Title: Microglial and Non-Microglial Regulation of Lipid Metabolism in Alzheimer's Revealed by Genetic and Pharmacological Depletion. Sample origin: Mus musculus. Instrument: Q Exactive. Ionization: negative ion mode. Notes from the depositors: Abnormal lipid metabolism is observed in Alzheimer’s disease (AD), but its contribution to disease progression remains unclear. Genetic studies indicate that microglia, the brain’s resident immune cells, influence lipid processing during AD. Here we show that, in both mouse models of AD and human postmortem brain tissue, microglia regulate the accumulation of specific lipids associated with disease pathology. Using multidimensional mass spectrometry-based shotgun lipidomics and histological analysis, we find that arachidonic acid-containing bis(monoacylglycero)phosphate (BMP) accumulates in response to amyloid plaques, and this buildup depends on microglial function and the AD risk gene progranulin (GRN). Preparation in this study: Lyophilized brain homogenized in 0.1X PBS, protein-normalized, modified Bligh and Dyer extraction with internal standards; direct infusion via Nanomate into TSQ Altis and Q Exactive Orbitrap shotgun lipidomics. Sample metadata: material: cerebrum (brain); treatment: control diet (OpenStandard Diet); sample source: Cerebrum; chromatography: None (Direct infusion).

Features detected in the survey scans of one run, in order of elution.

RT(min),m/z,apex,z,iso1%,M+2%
0.49,941.918,3.7e4,-,-,-
0.49,843.431,3.6e4,-,-,-
0.49,936.935,3.6e4,-,-,-
0.49,983.917,3.5e4,-,-,-
0.49,656.941,3.5e4,-,-,-
0.49,776.434,3.5e4,-,-,-
0.49,558.953,3.5e4,-,-,-
0.49,990.923,3.4e4,-,-,-
0.49,970.938,3.4e4,-,-,-
0.49,625.953,3.3e4,-,-,-
0.49,618.447,3.2e4,-,-,-
0.49,751.436,3.2e4,2,139,-
0.49,833.927,3.1e4,2,60,-
0.49,708.434,3.1e4,-,-,-
0.49,910.936,2.9e4,-,-,-
0.49,600.945,2.8e4,-,-,-
0.49,870.944,2.8e4,-,-,-
0.49,868.431,2.7e4,-,-,-
0.49,906.925,2.7e4,1,67,-
0.49,699.948,2.6e4,-,-,-
0.49,604.313,2.6e4,-,-,-
0.49,552.456,2.5e4,-,-,-
0.49,934.422,2.4e4,-,-,-
0.49,656.960,2.3e4,-,-,-
0.49,976.421,2.3e4,2,169,-
0.49,807.939,2.1e4,-,-,-
0.49,622.956,2.0e4,-,-,-
0.49,844.946,2.0e4,-,-,-
0.49,841.932,2.0e4,-,-,-
0.49,643.382,2.0e4,-,-,-
0.49,702.446,1.9e4,-,-,-
0.49,904.946,1.8e4,-,-,-
0.49,782.940,1.8e4,-,-,-
0.49,703.403,1.8e4,-,-,-
0.49,966.919,1.7e4,-,-,-
0.49,916.922,1.6e4,-,-,-
0.49,788.941,1.4e4,-,-,-
0.49,651.443,1.3e4,-,-,-
0.49,756.953,1.2e4,-,-,-
0.50,900.924,6.6e4,-,-,-
0.50,925.922,5.7e4,-,-,-
0.50,834.932,5.1e4,-,-,-
0.50,659.384,3.3e4,-,-,-
0.50,567.957,2.7e4,-,-,-
0.50,672.954,2.6e4,-,-,-
0.50,901.427,2.4e4,-,-,-
0.50,887.476,2.4e4,-,-,-
0.50,809.432,1.7e4,-,-,-
0.51,721.500,7.3e4,1,42,-
0.51,650.401,7.1e4,-,-,-
0.51,844.604,7.0e4,1,83,-
0.51,876.585,6.8e4,-,-,-
0.51,917.925,6.5e4,-,-,-
0.51,781.531,6.3e4,-,-,-
0.51,699.494,6.3e4,1,57,-
0.51,908.922,6.2e4,1,35,-
0.51,867.928,6.2e4,-,-,-
0.51,813.546,6.1e4,-,-,-
0.51,861.546,6.1e4,-,-,-
0.51,773.530,6.0e4,1,41,-
0.51,815.561,5.9e4,-,-,-
0.51,859.931,5.9e4,1,81,-
0.51,769.500,5.8e4,1,54,-
0.51,850.927,5.8e4,1,30,-
0.51,858.924,5.7e4,2,54,-
0.51,802.558,5.6e4,-,-,-
0.51,784.483,5.5e4,2,94,-
0.51,796.985,5.4e4,-,-,-
0.51,663.422,5.3e4,-,-,-
0.51,933.921,5.1e4,-,-,-
0.51,756.934,5.1e4,1,61,64
0.51,746.970,4.9e4,-,-,-
0.51,759.476,4.9e4,-,-,-
0.51,902.636,4.6e4,1,67,-
0.51,967.922,4.6e4,-,-,-
0.51,793.435,4.6e4,-,-,-
0.51,784.547,4.5e4,1,42,-
0.51,835.572,4.5e4,1,54,-
0.51,870.619,4.1e4,-,-,-
0.51,792.386,4.0e4,-,-,-
0.51,647.463,4.0e4,-,-,-
0.51,585.451,3.8e4,-,-,-
0.51,721.461,3.8e4,2,55,-
0.51,734.469,3.7e4,2,127,-
0.51,948.479,3.7e4,-,-,-
0.51,722.970,3.7e4,-,-,-
0.51,783.931,3.6e4,-,-,-
0.51,764.007,3.6e4,-,-,-
0.51,854.495,3.4e4,-,-,-
0.51,902.601,3.4e4,-,-,-
0.51,596.469,3.4e4,-,-,-
0.51,771.476,3.3e4,2,99,-
0.51,758.495,3.2e4,-,-,-
0.51,703.299,3.2e4,-,-,-
0.51,805.519,3.2e4,-,-,-
0.51,830.589,3.2e4,-,-,-
0.51,706.937,3.1e4,-,-,-
0.51,855.499,3.1e4,-,-,-
0.51,800.542,3.0e4,-,-,-
0.51,858.620,3.0e4,-,-,-
0.51,733.935,2.9e4,-,-,-
0.51,792.527,2.9e4,-,-,-
0.51,871.531,2.8e4,-,-,-
0.51,907.531,2.8e4,-,-,-
0.51,785.438,2.7e4,-,-,-
0.51,566.960,2.7e4,-,-,-
0.51,856.604,2.7e4,-,-,-
0.51,740.511,2.6e4,-,-,-
0.51,652.450,2.6e4,-,-,-
0.51,772.948,2.5e4,-,-,-
0.51,819.516,2.4e4,-,-,-
0.51,776.550,2.4e4,-,-,-
0.51,758.531,2.3e4,-,-,-
0.51,657.484,2.3e4,-,-,-
0.51,892.531,2.2e4,-,-,-
0.51,658.947,2.2e4,-,-,-
0.51,821.515,2.2e4,-,-,-
0.51,700.483,2.2e4,-,-,-
0.51,675.495,2.2e4,-,-,-
0.51,758.468,2.2e4,2,111,-
0.51,795.514,2.0e4,-,-,-
0.51,599.448,2.0e4,-,-,-
0.51,641.948,1.6e4,-,-,-
0.51,951.423,1.6e4,-,-,-
0.51,956.920,3.3e4,-,-,-
0.51,665.438,3.2e4,-,-,-
0.51,685.515,3.0e4,-,-,-
0.51,608.950,2.8e4,-,-,-
0.51,633.949,2.7e4,-,-,-
0.51,728.375,2.6e4,-,-,-
0.51,791.941,2.5e4,-,-,-
0.51,804.953,2.3e4,-,-,-
0.51,909.425,2.3e4,2,95,-
0.51,866.930,1.7e4,-,-,-
0.53,920.646,1.5e4,-,-,-
0.56,860.542,1.9e4,-,-,-
0.56,949.482,1.5e4,-,-,-
0.57,901.425,1.4e4,-,-,-
0.58,719.463,1.6e4,-,-,-
0.58,841.499,2.4e4,-,-,-
0.58,700.985,2.4e4,2,108,-
0.58,884.928,2.2e4,-,-,-
0.58,860.523,1.9e4,-,-,-
0.58,686.518,1.5e4,-,-,-
0.58,795.570,1.4e4,-,-,-
0.58,775.529,1.4e4,-,-,-
0.58,711.530,1.3e4,-,-,-
0.58,755.576,1.0e4,-,-,-
0.58,917.486,9.5e3,-,-,-
0.59,762.999,4.5e4,2,115,-
0.59,850.548,2.7e4,-,-,-
0.59,782.534,2.6e4,-,-,-
0.59,711.977,2.5e4,-,-,-
0.59,756.953,1.2e4,-,-,-
0.60,775.932,6.2e4,2,52,-
0.60,852.840,5.6e4,-,-,-
0.60,724.946,5.4e4,-,-,-
0.60,728.511,5.4e4,-,-,-
0.60,625.942,5.2e4,-,-,-
0.60,700.936,5.1e4,-,-,-
0.60,726.942,5.0e4,-,-,-
0.60,701.943,4.9e4,-,-,-
0.60,590.949,4.7e4,-,-,-
0.60,784.936,4.5e4,-,-,-
0.60,942.923,4.2e4,-,-,-
0.60,876.933,3.5e4,-,-,-
0.60,710.443,3.2e4,-,-,-
0.60,824.938,3.2e4,-,-,-
0.60,833.928,3.0e4,-,-,-
0.60,668.443,2.9e4,-,-,-
0.60,673.391,2.7e4,-,-,-
0.60,732.944,2.6e4,-,-,-
0.60,593.952,2.5e4,-,-,-
0.60,840.933,2.4e4,-,-,-
0.60,783.476,2.2e4,-,-,-
0.60,801.432,2.2e4,-,-,-
0.60,771.978,2.0e4,-,-,-
0.60,794.948,1.9e4,-,-,-
0.60,757.941,1.9e4,-,-,-
0.60,572.959,1.7e4,-,-,-
0.60,774.998,1.6e4,-,-,-
0.61,676.945,7.2e4,-,-,-
0.61,857.466,7.1e4,1,78,-
0.61,850.927,6.5e4,-,-,-
0.61,827.455,6.4e4,-,-,-
0.61,809.934,6.1e4,-,-,-
0.61,674.949,5.9e4,-,-,-
0.61,820.510,5.8e4,-,-,-
0.61,757.383,5.8e4,-,-,-
0.61,800.930,5.5e4,-,-,-
0.61,834.932,5.3e4,-,-,-
0.61,784.483,5.2e4,2,78,-
0.61,887.476,5.1e4,1,52,-
0.61,774.495,4.7e4,-,-,-
0.61,786.391,4.6e4,-,-,-
0.61,632.328,4.5e4,-,-,-
0.61,722.467,4.4e4,-,-,-
0.61,883.923,4.3e4,-,-,-
0.61,858.924,4.3e4,-,-,-
0.61,751.544,4.2e4,-,-,-
0.61,740.940,4.2e4,-,-,-
0.61,976.926,4.1e4,-,-,-
0.61,771.392,4.1e4,-,-,-
0.61,782.495,4.0e4,-,-,-
0.61,693.442,3.9e4,-,-,-
0.61,610.449,3.9e4,-,-,-
0.61,843.592,3.9e4,-,-,-
0.61,678.462,3.7e4,-,-,-
0.61,851.572,3.7e4,-,-,-
0.61,643.444,3.6e4,-,-,-
0.61,749.529,3.5e4,-,-,-
0.61,688.390,3.4e4,-,-,-
0.61,875.608,3.4e4,-,-,-
0.61,843.431,3.4e4,-,-,-
0.61,741.381,3.4e4,-,-,-
0.61,913.578,3.3e4,-,-,-
0.61,983.917,3.3e4,-,-,-
0.61,657.948,3.3e4,-,-,-
0.61,600.953,3.2e4,-,-,-
0.61,560.452,3.1e4,-,-,-
0.61,818.531,3.1e4,-,-,-
0.61,870.944,3.1e4,-,-,-
0.61,744.552,3.1e4,-,-,-
0.61,916.920,2.9e4,-,-,-
0.61,835.569,2.8e4,-,-,-
0.61,764.521,2.8e4,-,-,-
0.61,974.928,2.8e4,-,-,-
0.61,967.922,2.7e4,-,-,-
0.61,774.941,2.5e4,-,-,-
0.61,991.915,2.4e4,-,-,-
0.61,566.959,2.4e4,-,-,-
0.61,754.572,2.4e4,-,-,-
0.61,970.936,2.4e4,-,-,-
0.61,768.542,2.4e4,-,-,-
0.61,713.546,2.3e4,-,-,-
0.61,910.936,2.3e4,-,-,-
0.61,781.512,2.2e4,-,-,-
0.61,916.652,2.1e4,-,-,-
0.61,651.405,2.1e4,-,-,-
0.61,943.537,2.1e4,-,-,-
0.61,894.621,2.0e4,-,-,-
0.61,625.952,2.0e4,-,-,-
0.61,869.551,1.9e4,-,-,-
0.61,868.430,1.9e4,-,-,-
0.61,751.436,1.9e4,-,-,-
0.61,702.445,1.8e4,-,-,-
0.61,643.381,1.8e4,-,-,-
0.61,812.578,1.7e4,-,-,-
0.61,894.940,1.7e4,-,-,-
0.61,796.510,1.7e4,-,-,-
0.61,770.951,1.6e4,-,-,-
0.61,906.925,1.6e4,-,-,-
0.61,831.535,1.6e4,-,-,-
0.61,966.917,1.5e4,-,-,-
0.61,648.467,1.5e4,-,-,-
0.61,782.432,1.4e4,-,-,-
0.61,727.525,1.4e4,-,-,-
0.61,696.465,1.4e4,-,-,-
0.61,703.402,1.4e4,-,-,-
0.64,891.593,2.2e4,-,-,-
0.64,792.543,2.1e4,-,-,-
0.64,552.455,1.1e4,-,-,-
0.64,912.563,1.0e4,-,-,-
0.65,821.543,4.2e4,-,-,-
0.65,729.541,3.9e4,-,-,-
0.65,778.572,3.4e4,-,-,-
0.65,770.503,3.0e4,-,-,-
0.65,866.588,2.6e4,-,-,-
0.65,873.638,2.3e4,-,-,-
0.65,664.425,1.6e4,-,-,-
0.65,865.624,1.5e4,-,-,-
0.65,867.505,1.3e4,-,-,-
0.66,787.565,1.7e4,-,-,-
0.66,765.523,1.5e4,-,-,-
0.66,872.534,1.1e4,-,-,-
0.70,762.504,6.4e4,-,-,-
0.70,728.558,5.6e4,-,-,-
0.70,772.526,5.0e4,-,-,-
0.70,700.525,4.5e4,-,-,-
0.70,742.536,4.5e4,-,-,-
0.70,794.568,4.4e4,-,-,-
0.70,776.556,3.0e4,1,59,-
0.70,779.575,2.6e4,-,-,-
0.70,745.556,2.0e4,-,-,-
0.75,616.051,7.9e2,-,-,-
0.75,616.027,7.8e2,-,-,-
0.78,616.010,7.2e2,-,-,-
0.85,615.902,7.8e2,-,-,-
0.89,842.932,6.0e4,-,-,-
0.89,725.937,5.2e4,-,-,-
0.89,680.956,5.0e4,-,-,-
0.89,567.950,5.0e4,-,-,-
0.89,630.959,4.8e4,-,-,-
0.89,740.941,4.6e4,-,-,-
0.89,724.947,4.5e4,-,-,-
0.89,756.936,3.7e4,-,-,-
0.89,992.924,3.6e4,-,-,-
0.89,555.207,3.5e4,-,-,-
0.89,675.940,3.5e4,-,-,-
0.89,701.946,3.4e4,-,-,-
0.89,700.938,3.4e4,-,-,-
0.89,559.174,3.4e4,-,-,-
0.89,850.930,3.3e4,-,-,-
0.89,840.936,3.2e4,-,-,-
0.89,856.930,3.2e4,-,-,-
0.89,575.947,3.1e4,-,-,-
0.89,875.928,2.9e4,-,-,-
0.89,594.962,2.9e4,-,-,-
0.89,730.954,2.8e4,-,-,-
0.89,870.947,2.8e4,-,-,-
0.89,718.441,2.6e4,-,-,-
0.89,577.455,2.6e4,-,-,-
0.89,776.941,2.5e4,-,-,-
0.89,918.834,2.5e4,-,-,-
0.89,585.452,2.5e4,-,-,-
0.89,553.210,2.4e4,-,-,-
0.89,970.940,2.4e4,-,-,-
0.89,569.251,2.3e4,-,-,-
0.89,652.450,2.3e4,-,-,-
0.89,780.950,2.2e4,-,-,-
0.89,706.939,2.1e4,-,-,-
0.89,735.443,2.1e4,-,-,-
0.89,601.213,2.1e4,-,-,-
0.89,794.950,1.7e4,-,-,-
0.89,694.956,1.7e4,-,-,-
0.89,644.960,1.6e4,-,-,-
0.89,770.951,1.6e4,-,-,-
0.89,582.955,1.6e4,-,-,-
0.89,672.954,1.5e4,-,-,-
0.89,568.452,1.5e4,-,-,-
0.89,618.447,1.4e4,2,92,-
0.89,804.954,1.4e4,-,-,-
0.89,682.948,1.3e4,-,-,-
0.89,744.954,1.2e4,-,-,-
0.93,890.929,2.9e4,-,-,-
0.93,730.952,1.8e4,-,-,-
0.93,703.403,1.7e4,-,-,-
0.93,876.428,1.6e4,-,-,-
0.93,780.949,1.5e4,-,-,-
0.93,665.945,1.4e4,-,-,-
0.93,765.939,1.2e4,-,-,-
0.93,951.424,1.1e4,-,-,-
0.93,596.958,7.3e3,-,-,-
0.94,690.943,7.2e4,-,-,-
0.94,825.929,6.8e4,1,57,-
0.94,767.935,6.7e4,-,-,-
0.94,842.930,6.6e4,-,-,-
0.94,775.932,6.4e4,-,-,-
0.94,551.954,6.4e4,-,-,-
0.94,567.948,6.2e4,-,-,-
0.94,640.946,5.6e4,1,26,-
0.94,580.962,5.6e4,1,23,-
0.94,590.949,5.5e4,-,-,-
0.94,676.946,5.5e4,-,-,-
0.94,817.932,5.5e4,-,-,-
0.94,725.935,5.4e4,1,73,-
0.94,675.938,5.4e4,2,46,-
0.94,820.851,5.1e4,-,-,-
0.94,790.937,5.0e4,1,28,-
0.94,800.930,5.0e4,-,-,-
0.94,852.840,4.9e4,1,20,-
0.94,875.926,4.9e4,-,-,-
0.94,786.849,4.8e4,-,-,-
0.94,892.927,4.6e4,-,-,-
0.94,724.946,4.6e4,-,-,-
0.94,674.949,4.4e4,-,-,-
0.94,867.929,4.3e4,-,-,-
0.94,700.936,4.3e4,-,-,-
0.94,809.935,4.0e4,-,-,-
0.94,740.940,4.0e4,1,38,-
0.94,925.922,4.0e4,2,64,-
0.94,685.444,4.0e4,-,-,-
0.94,784.936,3.9e4,2,52,-
0.94,850.927,3.9e4,-,-,-
0.94,808.928,3.9e4,-,-,-
0.94,750.933,3.9e4,2,46,-
0.94,660.446,3.9e4,-,-,-
0.94,625.942,3.9e4,-,-,-
0.94,568.955,3.8e4,-,-,-
0.94,680.955,3.6e4,1,34,48
0.94,673.392,3.5e4,-,-,-
0.94,701.943,3.4e4,-,-,-
0.94,560.453,3.4e4,-,-,-
0.94,610.449,3.4e4,-,-,-
0.94,585.451,3.2e4,-,-,-
0.94,883.924,3.1e4,1,58,-
0.94,858.924,3.1e4,1,80,-
0.94,630.958,3.1e4,1,48,53
0.94,950.921,3.0e4,-,-,-
0.94,650.940,3.0e4,-,-,-
0.94,743.439,2.9e4,-,-,-
0.94,635.448,2.9e4,-,-,-
0.94,856.927,2.9e4,-,-,-
0.94,756.935,2.8e4,-,-,-
0.94,710.443,2.8e4,-,-,-
0.94,917.925,2.7e4,-,-,-
0.94,793.435,2.6e4,-,-,-
0.94,599.955,2.6e4,-,-,-
0.94,600.955,2.6e4,-,-,-
0.94,806.931,2.5e4,-,-,-
